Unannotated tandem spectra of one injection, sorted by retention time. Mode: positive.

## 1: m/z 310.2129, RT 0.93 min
MZ;norm. int.
310.213;100
101.064;54
57.069;36
127.078;36
180.069;36
208.137;36
236.137;36
254.141;36
42.998;18
59.058;18
60.891;18
82.098;18
94.063;18
97.069;18
97.995;18
117.041;18
122.879;18
126.949;18
149.124;18
150.064;18
165.076;18
180.920;18
194.120;18
201.151;18
209.116;18
218.870;18
232.051;18
238.145;18

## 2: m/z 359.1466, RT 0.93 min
MZ;norm. int.
73.029;100
101.067;100
117.058;100
214.104;100
243.098;100
285.123;100
85.906;50
89.058;50
94.895;50
96.062;50
98.854;50
99.902;50
109.082;50
116.059;50
146.828;50
149.098;50
175.072;50
181.941;50
187.129;50
189.877;50
194.110;50
198.072;50
209.071;50
268.150;50
298.810;50
308.379;50
317.288;50
332.911;50

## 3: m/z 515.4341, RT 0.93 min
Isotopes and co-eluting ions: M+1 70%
MZ;norm. int.
115.023;100
143.023;100
52.008;50
55.980;50
72.073;50
89.005;50
108.994;50
111.880;50
123.064;50
129.030;50
145.813;50
163.830;50
169.905;50
192.237;50
192.848;50
198.983;50
223.057;50
268.731;50
272.167;50
275.787;50
315.041;50
329.297;50
335.990;50
340.752;50
344.811;50
348.062;50
353.120;50
354.740;50

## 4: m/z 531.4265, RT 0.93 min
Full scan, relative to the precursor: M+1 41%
MZ;norm. int.
99.121;100
105.004;100
73.028;67
273.198;67
325.942;67
345.228;67
354.142;67
433.296;67
440.142;67
474.083;67
143.014;33
146.178;33
161.170;33
164.924;33
170.190;33
170.958;33
172.064;33
183.919;33
184.944;33
190.150;33
194.824;33
195.936;33
203.218;33
222.912;33
223.815;33
226.250;33
237.177;33
242.143;33

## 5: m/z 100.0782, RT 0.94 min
MZ;norm. int.
100.077;100
58.033;33
69.039;18
43.020;12
82.069;12
44.015;6
45.036;6
49.913;6
55.037;6
56.048;6
59.051;6
62.070;6
68.051;6
83.056;6
98.060;6
42.011;5
62.986;5
64.091;5
65.909;5
67.044;5
70.012;5
70.880;5
71.886;5
72.085;5
73.877;5
74.005;5
74.893;5
75.903;5

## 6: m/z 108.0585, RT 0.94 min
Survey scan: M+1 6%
MZ;norm. int.
81.046;100
54.034;18
93.060;5

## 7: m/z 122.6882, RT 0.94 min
MZ;norm. int.
80.052;100
78.036;34
53.040;12

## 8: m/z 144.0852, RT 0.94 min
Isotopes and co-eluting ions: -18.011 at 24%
MZ;norm. int.
80.050;100
78.036;36
144.082;12
123.057;12
53.042;5

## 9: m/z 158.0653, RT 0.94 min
MZ;norm. int.
130.069;100
77.040;19
103.057;19
143.077;15
57.072;10
115.053;10
41.043;5
44.051;5
60.047;5
75.966;5
84.111;5
91.039;5
102.093;5
128.055;5
129.041;5
142.061;5
148.039;5
40.049;4
112.863;4
113.062;4
114.060;4
116.035;4
117.134;4
120.098;4
122.156;4
123.145;4
123.892;4
126.907;4

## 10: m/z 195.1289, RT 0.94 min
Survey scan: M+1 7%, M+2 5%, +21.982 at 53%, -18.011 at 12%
MZ;norm. int.
45.036;100
89.058;20
130.068;15
43.018;10
119.087;10
139.127;10
55.053;5
57.920;5
96.072;5
110.087;5
113.045;5
120.963;5
138.057;5
138.892;5
143.001;5
163.047;5
189.055;5
131.890;4
134.065;4
135.048;4
136.061;4
141.090;4
143.957;4
144.959;4
148.115;4
149.995;4
152.073;4
152.968;4

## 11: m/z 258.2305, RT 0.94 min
MZ;norm. int.
70.068;100
144.084;66
57.070;12
82.903;6
85.080;6
89.064;6
103.891;6
114.957;6
117.064;6
124.977;6
153.067;6
158.017;6
163.051;6
163.205;6
195.016;6
207.042;6
241.125;6
254.906;6
159.116;5
159.943;5
162.038;5
168.150;5
168.846;5
170.923;5
172.036;5
173.002;5
176.113;5
178.167;5

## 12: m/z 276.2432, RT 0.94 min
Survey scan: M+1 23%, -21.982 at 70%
MZ;norm. int.
117.071;100
258.224;100
105.070;75
83.089;50
84.085;50
91.062;50
123.061;50
143.087;50
44.963;25
57.069;25
65.040;25
70.066;25
81.044;25
86.103;25
89.082;25
127.999;25
131.088;25
137.135;25
138.131;25
156.971;25
159.123;25
187.826;25
204.934;25
206.022;25
211.094;25
231.117;25
233.265;25
235.133;25

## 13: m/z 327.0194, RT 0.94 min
MZ;norm. int.
98.988;100
80.977;10
215.045;10
53.010;5
68.091;5
75.056;5
77.038;5
89.062;5
101.067;5
115.050;5
122.078;5
136.067;5
138.058;5
152.061;5
157.925;5
166.184;5
175.002;5
179.041;5
207.781;5
208.797;5
227.003;5
232.032;5
236.255;5
258.231;5
262.132;5
266.060;5
293.169;5
294.921;5

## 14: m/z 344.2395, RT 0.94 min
MZ;norm. int.
45.033;100
98.986;100
133.092;100
80.974;67
50.894;33
60.052;33
87.045;33
89.068;33
106.092;33
115.055;33
116.947;33
136.890;33
152.185;33
184.883;33
188.038;33
217.838;33
222.105;33
233.840;33
234.064;33
258.882;33
259.837;33
273.895;33
299.284;33
313.974;33
319.321;33
327.105;33
327.347;33
328.968;33

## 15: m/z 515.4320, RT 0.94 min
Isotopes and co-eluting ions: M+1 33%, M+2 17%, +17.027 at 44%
MZ;norm. int.
143.019;100
89.057;67
110.951;33
114.005;33
166.943;33
176.784;33
182.971;33
188.167;33
196.117;33
275.262;33
285.826;33
318.929;33
320.324;33
327.090;33
329.106;33
336.812;33
345.824;33
354.716;33
408.168;33
426.005;33
464.675;33
493.064;33
495.432;33
510.780;33
391.758;29
392.055;29
392.320;29
392.456;29

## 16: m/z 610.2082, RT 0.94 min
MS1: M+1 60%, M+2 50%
MZ;norm. int.
355.079;100
610.207;21
281.070;20
221.088;19
415.051;10
73.050;7
147.070;7
489.071;7
143.026;5
149.057;5
267.001;5
326.976;5
401.016;5

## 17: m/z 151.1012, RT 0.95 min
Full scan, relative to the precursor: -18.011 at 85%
MZ;norm. int.
45.036;100
43.020;34
80.053;34
142.162;34
49.023;17
63.007;17
76.053;17
78.030;17
88.060;17
88.870;17
92.028;17
97.966;17
105.043;17
106.030;17
107.037;17
111.013;17
113.147;17
136.103;17
142.878;17
67.037;15
96.025;15
105.929;15
108.077;15
109.017;15
109.882;15
110.019;15
111.148;15
112.839;15

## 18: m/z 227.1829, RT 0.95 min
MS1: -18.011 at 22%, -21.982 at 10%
MZ;norm. int.
96.080;100
114.097;100
69.078;50
77.040;50
109.103;50
113.112;50
200.252;50
43.037;25
43.946;25
48.993;25
51.919;25
53.994;25
84.046;25
97.998;25
100.110;25
100.858;25
112.061;25
135.090;25
146.115;25
156.055;25
173.070;25
182.077;25
192.111;25
196.166;25
209.177;25
213.946;25
156.987;21
159.925;21

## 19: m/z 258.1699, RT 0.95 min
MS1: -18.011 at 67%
MZ;norm. int.
70.066;100
144.085;40
223.979;13
43.054;6
57.045;6
71.983;6
72.883;6
79.034;6
81.109;6
84.089;6
91.055;6
93.882;6
100.052;6
111.105;6
121.032;6
122.983;6
125.989;6
127.089;6
129.074;6
135.068;6
154.944;6
166.206;6
175.143;6
182.789;6
192.241;6
202.161;6
215.117;6
227.168;6

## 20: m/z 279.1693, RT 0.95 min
MZ;norm. int.
149.028;100
57.071;15
201.052;11

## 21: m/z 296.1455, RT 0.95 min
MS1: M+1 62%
MZ;norm. int.
149.028;100
150.083;37
279.109;30
201.056;22
88.086;15
246.241;15
40.029;7
45.973;7
57.034;7
59.055;7
63.888;7
81.070;7
83.040;7
85.028;7
87.045;7
94.957;7
97.029;7
117.070;7
161.895;7
180.886;7
181.009;7
198.987;7
208.135;7
218.066;7
252.020;7
277.784;7
282.847;7
195.246;6

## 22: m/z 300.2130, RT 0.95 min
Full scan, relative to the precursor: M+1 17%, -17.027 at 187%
MZ;norm. int.
89.061;100
45.034;68
133.089;25
282.294;5

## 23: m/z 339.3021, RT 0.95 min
MZ;norm. int.
89.061;100
55.058;50
69.072;50
83.092;50
95.085;50
97.102;50
43.914;25
44.923;25
67.059;25
79.058;25
81.076;25
88.930;25
93.071;25
101.068;25
103.021;25
106.029;25
111.114;25
119.891;25
123.117;25
125.062;25
133.097;25
137.109;25
140.127;25
166.968;25
198.848;25
205.202;25
215.103;25
252.281;25

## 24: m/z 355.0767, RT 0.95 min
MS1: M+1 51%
MZ;norm. int.
89.864;100
261.043;100
341.258;100
41.018;50
44.992;50
59.052;50
63.949;50
90.111;50
109.116;50
153.080;50
180.057;50
182.816;50
207.062;50
248.204;50
251.235;50
268.024;50
269.907;50
273.116;50
274.102;50
280.131;50
284.815;50
287.685;50
332.742;50
228.152;43
228.870;43
232.081;43
253.085;43
258.165;43

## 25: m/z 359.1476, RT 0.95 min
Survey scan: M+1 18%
MZ;norm. int.
117.056;100
99.047;67
194.240;67
243.094;67
342.094;67
45.011;33
63.986;33
89.070;33
92.869;33
94.019;33
94.879;33
99.873;33
100.001;33
111.941;33
126.038;33
129.151;33
131.010;33
137.038;33
156.029;33
162.923;33
171.033;33
172.067;33
185.097;33
216.953;33
222.820;33
237.809;33
249.794;33
256.124;33

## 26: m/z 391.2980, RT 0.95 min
MZ;norm. int.
149.029;100
167.039;8
71.085;5

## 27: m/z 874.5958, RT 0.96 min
MZ;norm. int.
184.079;100
419.426;67
493.310;67
650.508;67
819.566;67
133.159;33
142.976;33
155.131;33
200.106;33
213.009;33
244.210;33
265.847;33
289.284;33
303.243;33
303.806;33
310.087;33
315.995;33
316.275;33
318.169;33
331.914;33
354.010;33
358.839;33
388.120;33
402.896;33
405.167;33
407.876;33
427.096;33
452.741;33

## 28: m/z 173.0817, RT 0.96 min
MZ;norm. int.
118.068;100
145.081;31
76.025;23
91.054;23
128.051;23
130.066;23
146.064;23
171.062;23
55.056;15
64.926;15
117.056;15
131.070;15
43.022;8
50.911;8
56.066;8
58.082;8
67.057;8
71.064;8
73.915;8
74.027;8
79.108;8
80.089;8
81.046;8
86.872;8
90.036;8
92.969;8
94.055;8
97.989;8

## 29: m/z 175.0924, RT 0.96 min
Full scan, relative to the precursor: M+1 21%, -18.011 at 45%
MZ;norm. int.
132.047;100
130.068;43
44.051;16
104.055;12
157.079;11
118.068;9
128.058;9
158.068;9
59.048;4
77.043;4
103.059;4
105.035;4
156.083;4

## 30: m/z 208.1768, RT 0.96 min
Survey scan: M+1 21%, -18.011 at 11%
MZ;norm. int.
208.174;100
193.152;36
91.059;22
59.050;13
117.073;10
120.083;10
192.140;10
69.072;8
41.037;5
57.038;5
68.048;5
77.039;5
85.118;5
103.059;5
105.070;5
132.045;5
178.135;5
100.077;3
106.027;3
110.013;3
110.939;3
115.058;3
119.063;3
121.061;3
123.086;3
125.048;3
131.099;3
131.837;3

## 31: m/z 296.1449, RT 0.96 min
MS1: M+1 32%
MZ;norm. int.
150.081;100
149.031;42
59.050;23
57.071;17
87.050;17
69.072;11
101.062;11
103.040;11
196.071;11
208.170;11
212.241;11
279.254;11
296.141;11
125.096;6
129.055;6
131.088;6
132.161;6
133.910;6
135.027;6
136.883;6
140.918;6
141.063;6
145.954;6
147.085;6
155.098;6
161.102;6
161.947;6
169.118;6

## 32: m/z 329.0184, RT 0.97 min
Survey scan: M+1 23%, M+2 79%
MZ;norm. int.
98.986;100

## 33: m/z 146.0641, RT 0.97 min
MZ;norm. int.
91.053;100
128.053;100
146.062;100
117.059;67
118.068;67
40.988;33
43.020;33
47.066;33
48.042;33
52.048;33
55.961;33
62.930;33
77.024;33
79.050;33
83.043;33
84.904;33
94.101;33
99.066;33
101.010;33
104.055;33
105.048;33
106.144;33
116.032;33
118.923;33
121.012;33
121.899;33
122.888;33
129.006;33

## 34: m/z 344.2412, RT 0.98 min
MZ;norm. int.
89.062;100
45.035;73
133.090;43
98.989;29
327.085;12
177.122;6

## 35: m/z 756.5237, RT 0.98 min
MZ;norm. int.
184.079;100

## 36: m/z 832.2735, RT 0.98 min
MZ;norm. int.
184.079;100
785.633;91
355.095;30
185.085;14
147.069;9
221.088;9
281.058;9
295.114;9
471.675;9
577.162;9
622.425;9
632.783;9
663.471;9
815.234;9
347.794;5
369.150;5
372.796;5
374.693;5
377.850;5
385.739;5
396.067;5
396.176;5
399.739;5
400.088;5
400.777;5
412.703;5
416.122;5
418.936;5

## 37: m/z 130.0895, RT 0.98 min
MZ;norm. int.
70.068;100
103.058;17
77.043;5

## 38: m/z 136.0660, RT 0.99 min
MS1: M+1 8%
MZ;norm. int.
119.038;100
136.066;36
92.030;27
94.044;13
109.011;10
67.029;9
91.055;8
65.041;5

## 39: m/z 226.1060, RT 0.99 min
MZ;norm. int.
119.040;100
136.026;50
45.039;25
51.014;25
53.017;25
61.038;25
79.064;25
87.043;25
92.023;25
93.046;25
94.040;25
103.041;25
107.024;25
108.991;25
110.062;25
120.061;25
133.941;25
140.088;25
151.814;25
152.820;25
175.054;25
183.064;25
194.104;25
198.054;25
208.212;25
152.163;21
154.053;21
155.892;21

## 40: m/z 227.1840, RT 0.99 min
MZ;norm. int.
114.098;100
96.081;86
79.056;69
63.983;34
69.073;34
100.115;34
113.112;34
43.018;17
67.055;17
76.067;17
93.075;17
95.015;17
97.063;17
107.034;17
111.086;17
136.982;17
138.991;17
158.990;17
182.857;17
184.826;17
193.105;17
198.000;17
209.162;17
210.157;17
57.956;15
60.043;15
62.012;15
159.920;15

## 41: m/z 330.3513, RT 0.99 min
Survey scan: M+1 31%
MZ;norm. int.
98.985;100
71.003;25
75.005;25
80.954;25
88.073;25
90.082;25
109.044;25
126.054;25
133.017;25
138.850;25
163.104;25
173.212;25
210.052;25
227.189;25
271.099;25
286.296;25
291.264;25
294.279;25
306.681;25
312.313;25
217.981;21
222.283;21
222.941;21
225.173;21
225.850;21
228.073;21
228.231;21
228.825;21

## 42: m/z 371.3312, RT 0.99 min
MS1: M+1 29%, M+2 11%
MZ;norm. int.
129.057;100
73.047;60
101.064;60
111.047;60
57.072;40
151.136;40
330.351;40
343.236;40
42.057;20
48.058;20
54.041;20
54.965;20
59.041;20
61.914;20
66.032;20
71.092;20
83.047;20
86.969;20
98.961;20
107.089;20
131.087;20
173.990;20
178.956;20
190.175;20
204.878;20
232.156;20
249.958;20
251.299;20

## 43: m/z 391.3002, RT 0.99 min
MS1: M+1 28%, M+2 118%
MZ;norm. int.
149.027;100
57.074;8
71.085;5
373.372;5

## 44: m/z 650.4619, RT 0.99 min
MZ;norm. int.
184.079;100

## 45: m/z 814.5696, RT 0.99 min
MZ;norm. int.
184.079;100
99.998;15
207.001;15
267.139;15
316.717;15
650.496;15
700.525;15
729.835;15
744.383;15
755.541;15
233.840;8
242.051;8
243.883;8
245.074;8
252.743;8
254.170;8
255.121;8
256.864;8
258.091;8
262.089;8
266.131;8
270.831;8
272.749;8
281.775;8
282.920;8
420.116;8
424.932;8
426.698;8

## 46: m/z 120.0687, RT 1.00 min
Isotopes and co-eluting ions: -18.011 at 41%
MZ;norm. int.
60.047;100
42.034;34
43.018;13
118.071;5

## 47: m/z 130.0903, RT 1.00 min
MZ;norm. int.
70.067;100
103.058;9
77.039;6

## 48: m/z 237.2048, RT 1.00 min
MZ;norm. int.
125.071;100
70.065;74
51.022;30
103.057;30
108.047;30
130.069;30
141.956;30
165.826;30
237.209;30
41.040;15
45.034;15
59.052;15
77.039;15
105.042;15
106.944;15
107.067;15
112.058;15
128.061;15
129.935;15
135.027;15
136.949;15
164.893;15
167.979;15
196.940;15
229.215;15
46.005;13
47.041;13
48.926;13

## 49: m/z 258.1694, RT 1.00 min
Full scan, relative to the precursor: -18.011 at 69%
MZ;norm. int.
70.065;100
144.085;49
42.031;5
66.931;5
68.051;5
76.099;5
81.039;5
97.059;5
98.071;5
104.111;5
105.071;5
108.932;5
109.102;5
128.150;5
134.092;5
140.160;5
145.028;5
146.042;5
154.027;5
158.965;5
159.945;5
178.054;5
184.121;5
188.157;5
192.890;5
211.766;5
216.763;5
219.117;5

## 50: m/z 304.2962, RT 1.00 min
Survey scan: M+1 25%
MZ;norm. int.
304.296;100
58.064;22
70.068;22
113.060;22
244.210;22
286.294;22
44.051;11
48.947;11
63.060;11
66.095;11
71.063;11
74.946;11
76.004;11
80.115;11
88.051;11
102.098;11
106.088;11
107.086;11
118.094;11
118.862;11
124.164;11
144.087;11
156.064;11
163.086;11
168.189;11
212.855;11
242.255;11
246.138;11

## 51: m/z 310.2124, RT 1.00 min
MZ;norm. int.
254.150;100
57.072;67
101.062;67
193.840;67
228.774;67
286.280;67
292.202;67
43.012;33
64.005;33
82.033;33
87.050;33
105.116;33
108.985;33
114.054;33
117.045;33
118.039;33
124.059;33
133.022;33
135.043;33
144.820;33
155.073;33
168.054;33
178.077;33
179.148;33
181.052;33
189.828;33
193.127;33
195.106;33

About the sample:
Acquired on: ABI Sciex 6600 TripleTOF
Sample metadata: run type: pooled QC; material: Breast cancer cells; chromatography: Reversed phase; ACQUITY UPLC BEH Amide (100 x 2.1mm,1.7um); treatment: quality control; sample source: MCF-7 cell
Data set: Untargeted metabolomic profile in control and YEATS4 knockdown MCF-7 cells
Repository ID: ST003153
